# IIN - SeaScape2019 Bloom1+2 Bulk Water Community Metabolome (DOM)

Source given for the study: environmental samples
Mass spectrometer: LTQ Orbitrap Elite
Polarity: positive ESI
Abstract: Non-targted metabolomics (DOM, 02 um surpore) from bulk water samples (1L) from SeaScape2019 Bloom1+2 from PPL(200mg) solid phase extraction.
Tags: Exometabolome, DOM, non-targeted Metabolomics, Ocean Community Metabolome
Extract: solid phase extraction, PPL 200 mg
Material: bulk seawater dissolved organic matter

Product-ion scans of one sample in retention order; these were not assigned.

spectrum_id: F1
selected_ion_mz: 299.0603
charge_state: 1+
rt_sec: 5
peaks:
- mass: 281.1536
  i: 31
- mass: 279.7917
  i: 44
- mass: 276.2013
  i: 29
- mass: 248.0633
  i: 29
- mass: 247.7806
  i: 31
- mass: 164.0111
  i: 29
- mass: 135.1677
  i: 32
- mass: 135.1167
  i: 51
- mass: 125.0962
  i: 46
- mass: 117.0908
  i: 58
- mass: 103.0750
  i: 100
- mass: 97.1007
  i: 52
- mass: 71.0852
  i: 36

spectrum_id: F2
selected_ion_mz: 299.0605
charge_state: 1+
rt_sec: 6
peaks:
- mass: 296.0782
  i: 33
- mass: 259.2729
  i: 27
- mass: 225.1456
  i: 26
- mass: 189.8331
  i: 25
- mass: 135.1164
  i: 33
- mass: 134.0115
  i: 27
- mass: 130.8498
  i: 27
- mass: 117.0903
  i: 73
- mass: 103.0750
  i: 100
- mass: 93.0693
  i: 26
- mass: 72.0843
  i: 31
- mass: 57.0698
  i: 27

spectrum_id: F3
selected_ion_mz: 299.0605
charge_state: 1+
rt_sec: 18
peaks:
- mass: 279.9684
  i: 52
- mass: 274.0424
  i: 49
- mass: 177.0919
  i: 49
- mass: 176.9128
  i: 47
- mass: 174.0469
  i: 54
- mass: 149.1326
  i: 95
- mass: 125.1159
  i: 48
- mass: 117.0913
  i: 64
- mass: 109.1017
  i: 45
- mass: 103.0749
  i: 57
- mass: 97.1011
  i: 100
- mass: 95.0856
  i: 53
- mass: 91.0232
  i: 59
- mass: 91.0175
  i: 45
- mass: 85.1008
  i: 50
- mass: 81.0696
  i: 46
- mass: 71.0854
  i: 72
- mass: 66.0999
  i: 47

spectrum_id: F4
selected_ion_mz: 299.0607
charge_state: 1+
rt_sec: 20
peaks:
- mass: 245.9127
  i: 37
- mass: 214.0679
  i: 36
- mass: 165.0330
  i: 37
- mass: 139.1120
  i: 62
- mass: 135.1156
  i: 40
- mass: 129.0539
  i: 73
- mass: 125.0957
  i: 45
- mass: 117.0905
  i: 97
- mass: 115.0730
  i: 35
- mass: 115.0336
  i: 36
- mass: 111.1162
  i: 38
- mass: 108.0555
  i: 37
- mass: 103.0750
  i: 100
- mass: 85.1009
  i: 71
- mass: 83.0852
  i: 86
- mass: 71.0852
  i: 45
- mass: 57.0697
  i: 66

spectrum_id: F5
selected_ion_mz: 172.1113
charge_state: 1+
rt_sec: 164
peaks:
- mass: 172.1115
  i: 100
- mass: 154.0860
  i: 22
- mass: 126.0911
  i: 1

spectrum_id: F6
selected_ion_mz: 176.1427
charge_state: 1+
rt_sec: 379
peaks:
- mass: 176.1430
  i: 100
- mass: 120.0804
  i: 80

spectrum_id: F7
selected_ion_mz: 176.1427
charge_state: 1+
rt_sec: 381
peaks:
- mass: 176.1431
  i: 100
- mass: 120.0805
  i: 79

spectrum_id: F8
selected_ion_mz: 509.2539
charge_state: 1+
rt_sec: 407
peaks:
- mass: 509.2547
  i: 100
- mass: 122.0710
  i: 1

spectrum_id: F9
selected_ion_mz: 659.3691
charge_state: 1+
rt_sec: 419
peaks:
- mass: 659.3707
  i: 100
- mass: 658.3685
  i: 30

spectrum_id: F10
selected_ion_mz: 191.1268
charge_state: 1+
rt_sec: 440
peaks:
- mass: 173.0957
  i: 73
- mass: 173.0593
  i: 49
- mass: 163.1113
  i: 98
- mass: 163.0753
  i: 43
- mass: 149.0964
  i: 65
- mass: 145.1012
  i: 100
- mass: 145.0653
  i: 32
- mass: 131.0851
  i: 62

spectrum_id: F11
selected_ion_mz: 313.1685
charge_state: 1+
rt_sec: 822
peaks:
- mass: 313.1692
  i: 100
- mass: 189.0781
  i: 1

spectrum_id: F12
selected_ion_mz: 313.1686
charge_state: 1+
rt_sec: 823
peaks:
- mass: 313.1691
  i: 100
- mass: 312.1602
  i: 12

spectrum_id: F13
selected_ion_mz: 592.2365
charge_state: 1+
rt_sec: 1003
peaks:
- mass: 571.1663
  i: 55
- mass: 456.4822
  i: 38
- mass: 435.1739
  i: 50
- mass: 424.0415
  i: 38
- mass: 380.1568
  i: 39
- mass: 343.0718
  i: 38
- mass: 334.1906
  i: 38
- mass: 329.1145
  i: 47
- mass: 325.1053
  i: 39
- mass: 293.3333
  i: 40
- mass: 263.0621
  i: 35
- mass: 235.0960
  i: 64
- mass: 177.8685
  i: 55
- mass: 168.8757
  i: 36
- mass: 153.0731
  i: 35
- mass: 149.0235
  i: 100
- mass: 107.0850
  i: 39
- mass: 104.1069
  i: 53

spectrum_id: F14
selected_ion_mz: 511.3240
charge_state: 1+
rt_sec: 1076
peaks:
- mass: 493.2679
  i: 74
- mass: 320.1451
  i: 83
- mass: 275.1112
  i: 94
- mass: 193.0497
  i: 58
- mass: 189.1281
  i: 71
- mass: 184.0737
  i: 100
- mass: 175.1116
  i: 45
- mass: 163.1120
  i: 82
- mass: 161.0960
  i: 71
- mass: 151.1120
  i: 99
- mass: 149.0238
  i: 89
- mass: 147.1175
  i: 46
- mass: 145.1014
  i: 64
- mass: 135.1162
  i: 46
- mass: 135.0799
  i: 47
- mass: 121.1015
  i: 68
- mass: 109.1014
  i: 84
- mass: 107.0854
  i: 65

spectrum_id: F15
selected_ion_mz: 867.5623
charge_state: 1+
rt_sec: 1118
peaks:
- mass: 867.5628
  i: 100
- mass: 796.5433
  i: 4
- mass: 795.5429
  i: 14
- mass: 724.2032
  i: 2

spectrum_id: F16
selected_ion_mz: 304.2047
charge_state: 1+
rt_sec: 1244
peaks:
- mass: 304.2050
  i: 100
- mass: 186.1273
  i: 96

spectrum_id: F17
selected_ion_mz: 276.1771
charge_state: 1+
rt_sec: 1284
peaks:
- mass: 276.1772
  i: 100
- mass: 216.1473
  i: 1
- mass: 131.0123
  i: 1
